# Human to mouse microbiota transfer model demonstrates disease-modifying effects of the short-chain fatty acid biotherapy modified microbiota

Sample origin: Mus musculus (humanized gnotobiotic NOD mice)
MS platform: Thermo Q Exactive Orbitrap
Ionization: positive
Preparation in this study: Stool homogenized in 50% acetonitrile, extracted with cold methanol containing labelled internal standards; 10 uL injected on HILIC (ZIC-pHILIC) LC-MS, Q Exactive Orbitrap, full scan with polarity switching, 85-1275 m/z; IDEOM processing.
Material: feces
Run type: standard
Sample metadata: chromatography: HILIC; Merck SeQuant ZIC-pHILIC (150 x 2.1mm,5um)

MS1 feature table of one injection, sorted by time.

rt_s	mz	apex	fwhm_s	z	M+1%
190	461.3630	4.6e5	9	-	-
190	86.2477	4.5e5	15	-	-
190	94.4721	4.2e5	6	-	-
191	1194.8186	7.7e5	13	1	112
191	568.1921	7.2e5	17	-	-
191	998.2864	7.0e5	12	1	95
191	626.2166	6.7e5	14	-	-
191	281.0358	6.7e5	18	-	-
192	495.1741	4.5e5	19	-	-
192	134.1656	3.8e5	32	-	-
193	504.1093	5.9e5	6	-	-
194	357.0679	6.4e5	24	-	-
194	535.8460	4.8e5	9	-	-
194	92.0427	4.3e5	17	-	-
194	250.1188	4.2e5	26	-	-
195	152.5447	4.1e5	18	-	-
196	1000.2890	6.7e5	17	-	-
196	834.2328	5.6e5	10	-	-
197	523.1425	6.3e5	18	-	-
197	403.2330	5.8e5	26	-	-
197	484.2545	4.9e5	17	-	-
197	133.9178	4.5e5	20	-	-
197	341.0170	3.4e5	8	-	-
198	420.1541	5.5e5	14	-	-
199	506.1548	8.1e5	15	-	-
199	174.0404	6.2e5	17	-	-
201	250.0864	6.4e5	20	-	-
201	675.6758	4.5e5	11	-	-
201	467.1274	4.4e5	21	-	-
201	416.2672	3.7e5	12	-	-
201	227.1851	2.3e5	7	-	-
202	438.3796	8.2e5	8	-	-
202	374.1003	5.8e5	28	-	-
202	482.4060	5.6e5	22	-	-
202	346.2590	5.3e5	22	-	-
202	321.2416	5.2e5	23	-	-
202	502.3745	5.1e5	22	-	-
203	114.0733	8.2e5	15	-	-
203	447.0970	6.2e5	18	-	-
203	223.0529	4.9e5	20	-	-
